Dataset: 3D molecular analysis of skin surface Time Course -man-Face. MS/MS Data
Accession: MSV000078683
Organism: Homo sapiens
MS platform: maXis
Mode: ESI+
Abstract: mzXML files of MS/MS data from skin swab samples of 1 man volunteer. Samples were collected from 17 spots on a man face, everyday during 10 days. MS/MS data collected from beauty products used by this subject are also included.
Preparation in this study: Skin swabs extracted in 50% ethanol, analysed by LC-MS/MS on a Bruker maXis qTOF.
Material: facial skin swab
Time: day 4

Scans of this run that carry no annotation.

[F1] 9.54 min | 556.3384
mzs <- c(111.075, 226.951, 330.655, 352.898, 354.905, 362.932, 389.178, 421.162, 430.923, 443.260, 445.875, 471.858, 489.266, 523.374, 525.297, 531.360, 531.676, 531.992, 553.409, 554.265, 554.368, 554.546)
intensities <- c(461, 513, 382, 1000, 369, 539, 487, 461, 592, 382, 539, 421, 500, 605, 329, 684, 882, 408, 395, 408, 447, 513)

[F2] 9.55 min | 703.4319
mzs <- c(144.928, 158.964, 226.951, 255.924, 273.176, 362.927, 430.912, 431.921, 498.897, 629.974, 634.872, 662.269, 667.864, 669.171, 669.461, 669.963, 670.462, 670.784, 670.972, 671.453, 682.390, 685.174)
intensities <- c(85, 221, 234, 77, 80, 192, 288, 118, 139, 75, 121, 77, 90, 83, 1000, 752, 192, 77, 234, 75, 75, 85)

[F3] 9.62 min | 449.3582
mzs <- c(107.081, 170.961, 188.984, 226.949, 242.913, 252.777, 259.023, 263.124, 266.807, 295.933, 311.119, 312.902, 350.804, 364.162, 370.820, 382.290, 447.339, 447.409)
intensities <- c(140, 467, 430, 355, 383, 318, 336, 439, 140, 56, 439, 252, 159, 215, 252, 430, 1000, 421)

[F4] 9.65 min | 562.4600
mzs <- c(123.094, 158.964, 219.070, 226.952, 237.215, 240.090, 282.280, 287.186, 307.040, 357.141, 362.923, 366.194, 430.849, 430.912, 444.003, 537.354, 540.357, 542.626, 559.474, 560.382, 560.416, 560.538)
intensities <- c(475, 445, 374, 879, 435, 364, 374, 404, 414, 526, 1000, 505, 354, 424, 354, 536, 414, 455, 526, 586, 364, 717)

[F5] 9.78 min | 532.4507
mzs <- c(101.130, 158.965, 226.953, 262.806, 273.193, 281.112, 295.853, 295.942, 329.139, 362.923, 396.887, 429.411, 498.896, 516.316, 529.392, 529.418, 529.427, 529.501, 529.537, 530.229, 530.412, 530.500)
intensities <- c(213, 346, 1000, 138, 266, 239, 239, 202, 186, 245, 223, 160, 149, 213, 144, 96, 367, 192, 192, 170, 160, 176)
